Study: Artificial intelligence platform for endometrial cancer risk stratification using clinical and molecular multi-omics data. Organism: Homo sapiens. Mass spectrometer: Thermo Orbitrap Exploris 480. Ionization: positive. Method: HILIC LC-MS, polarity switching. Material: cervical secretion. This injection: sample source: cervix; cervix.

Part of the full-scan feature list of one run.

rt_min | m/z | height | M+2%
1.60 | 827.670 | 4.9e5 | -
1.60 | 813.683 | 4.4e5 | -
1.60 | 756.589 | 3.3e5 | -
1.60 | 320.207 | 3.0e5 | -
1.61 | 382.243 | 9.1e5 | -
1.61 | 754.572 | 7.9e5 | -
1.61 | 846.538 | 6.1e5 | -
1.63 | 797.624 | 2.0e6 | -
1.63 | 791.561 | 1.8e6 | -
1.63 | 259.283 | 9.2e5 | -
1.64 | 824.652 | 1.5e6 | -
1.64 | 321.298 | 1.3e6 | -
1.64 | 813.573 | 1.0e6 | -
1.64 | 622.105 | 1.0e6 | -
1.64 | 134.096 | 9.8e5 | -
1.64 | 826.666 | 9.2e5 | -
1.64 | 208.154 | 7.8e5 | -
1.64 | 97.076 | 7.7e5 | -
1.64 | 554.364 | 6.8e5 | -
1.64 | 794.563 | 5.2e5 | -
1.64 | 85.399 | 5.1e5 | -
1.65 | 798.636 | 2.5e6 | -
1.65 | 76.076 | 1.7e6 | -
1.65 | 800.650 | 1.3e6 | -
1.65 | 86.953 | 1.2e6 | -
1.65 | 807.525 | 7.4e5 | -
1.65 | 76.074 | 6.8e5 | -
1.65 | 130.159 | 5.8e5 | -
1.65 | 88.051 | 5.0e5 | -
1.66 | 305.322 | 1.3e6 | -
1.66 | 764.557 | 9.8e5 | -
1.66 | 844.525 | 8.8e5 | -
1.66 | 821.528 | 8.3e5 | -
1.66 | 792.551 | 5.9e5 | -
1.67 | 805.555 | 1.5e6 | -
1.67 | 340.259 | 1.5e6 | -
1.67 | 533.718 | 7.1e5 | -
1.68 | 388.254 | 4.3e5 | -
1.69 | 820.525 | 1.6e6 | -
1.69 | 488.325 | 1.0e6 | -
